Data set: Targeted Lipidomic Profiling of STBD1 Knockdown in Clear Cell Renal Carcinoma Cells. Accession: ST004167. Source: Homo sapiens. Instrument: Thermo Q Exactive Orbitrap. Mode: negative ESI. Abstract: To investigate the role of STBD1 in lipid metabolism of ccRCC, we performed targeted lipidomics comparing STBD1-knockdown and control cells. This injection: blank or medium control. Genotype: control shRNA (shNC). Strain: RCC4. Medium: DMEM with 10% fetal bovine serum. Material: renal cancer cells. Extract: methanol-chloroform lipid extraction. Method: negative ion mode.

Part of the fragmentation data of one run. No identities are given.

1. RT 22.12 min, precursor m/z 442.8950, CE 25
m/z 95.329 <33>  97.477 <100>  102.955 <82>  238.753 <35>  314.254 <36>.

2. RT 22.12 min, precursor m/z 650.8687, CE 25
m/z 75.998 <22>  89.897 <24>  95.059 <24>  96.988 <25>  174.956 <100>  242.943 <95>  310.933 <35>  319.076 <30>  406.691 <29>  605.722 <30>.

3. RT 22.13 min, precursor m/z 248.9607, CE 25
m/z 112.984 <100>.

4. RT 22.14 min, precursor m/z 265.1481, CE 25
m/z 78.021 <13>  110.082 <14>  228.846 <17>  255.740 <16>  265.147 <100>.

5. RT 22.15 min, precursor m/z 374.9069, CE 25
m/z 79.025 <27>  93.011 <33>  102.955 <100>  238.881 <37>.

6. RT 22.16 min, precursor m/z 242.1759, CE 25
m/z 146.960 <38>  164.861 <11>  174.955 <100>  215.136 <13>  242.176 <82>.

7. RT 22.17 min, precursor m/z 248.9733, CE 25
m/z 112.984 <1>  248.973 <100>.

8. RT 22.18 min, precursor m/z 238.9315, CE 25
m/z 84.880 <27>  102.956 <100>  158.924 <32>.

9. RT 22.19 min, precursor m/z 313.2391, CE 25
m/z 75.007 <100>  176.910 <73>  244.897 <50>  248.973 <72>  255.234 <42>  313.238 <95>.

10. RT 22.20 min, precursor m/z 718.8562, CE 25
m/z 160.821 <39>  170.152 <39>  174.956 <61>  197.144 <39>  242.943 <100>  575.351 <84>.

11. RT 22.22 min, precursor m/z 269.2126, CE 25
m/z 268.739 <17>  269.153 <23>  269.184 <17>  269.212 <100>.

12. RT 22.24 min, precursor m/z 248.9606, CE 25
m/z 112.984 <100>.

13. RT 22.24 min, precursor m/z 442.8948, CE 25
m/z 93.593 <50>  97.479 <93>  102.955 <100>  214.058 <48>.

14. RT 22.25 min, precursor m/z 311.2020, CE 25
m/z 81.357 <5>  84.342 <4>  97.477 <6>  105.287 <5>  146.236 <5>  146.961 <8>  169.361 <4>  174.955 <100>.

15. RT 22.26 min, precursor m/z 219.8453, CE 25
m/z 97.478 <16>  97.798 <9>  219.845 <100>.

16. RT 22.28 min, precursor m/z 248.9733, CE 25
m/z 112.984 <1>  248.973 <100>.

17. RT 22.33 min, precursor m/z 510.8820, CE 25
m/z 81.721 <51>  83.844 <49>  86.478 <52>  97.478 <100>  98.925 <58>  261.616 <46>  273.067 <47>  278.115 <50>.

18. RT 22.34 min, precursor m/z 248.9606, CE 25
m/z 112.984 <100>.

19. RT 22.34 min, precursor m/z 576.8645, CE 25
m/z 95.921 <71>  104.129 <62>  145.005 <65>  266.757 <84>  271.213 <83>  286.280 <79>  304.914 <100>  307.292 <67>  320.029 <78>  354.089 <72>  574.637 <79>.

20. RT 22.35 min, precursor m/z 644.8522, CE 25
m/z 304.914 <100>  398.249 <29>  555.120 <32>  642.538 <30>.

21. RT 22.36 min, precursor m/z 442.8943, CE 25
m/z 92.579 <53>  97.476 <55>  97.481 <44>  102.955 <100>  218.003 <43>  309.631 <51>  349.769 <54>  356.628 <56>.

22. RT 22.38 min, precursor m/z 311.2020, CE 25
m/z 95.103 <5>  146.960 <11>  174.955 <100>  176.904 <5>  311.199 <45>.

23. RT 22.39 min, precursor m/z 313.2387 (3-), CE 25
m/z 75.007 <95>  79.861 <27>  90.888 <34>  95.567 <25>  114.935 <38>  244.896 <51>  248.973 <62>  313.239 <80>  527.467 <31>  553.006 <25>  575.602 <100>  575.681 <27>.

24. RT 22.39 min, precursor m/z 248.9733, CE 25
m/z 112.984 <1>  248.973 <100>.

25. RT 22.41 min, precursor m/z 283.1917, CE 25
m/z 116.997 <63>  128.052 <67>  283.194 <100>.

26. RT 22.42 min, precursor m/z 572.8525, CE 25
m/z 97.480 <100>  213.123 <47>  232.914 <81>.

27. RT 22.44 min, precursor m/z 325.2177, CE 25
m/z 138.170 <15>  202.804 <16>  222.196 <16>  243.222 <15>  325.217 <100>.

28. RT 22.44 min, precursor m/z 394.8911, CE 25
m/z 79.005 <37>  146.938 <100>  189.192 <33>  190.928 <77>  234.926 <35>  268.063 <39>.

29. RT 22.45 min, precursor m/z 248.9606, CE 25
m/z 112.984 <100>.

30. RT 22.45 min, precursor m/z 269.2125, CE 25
m/z 109.915 <11>  269.212 <100>.
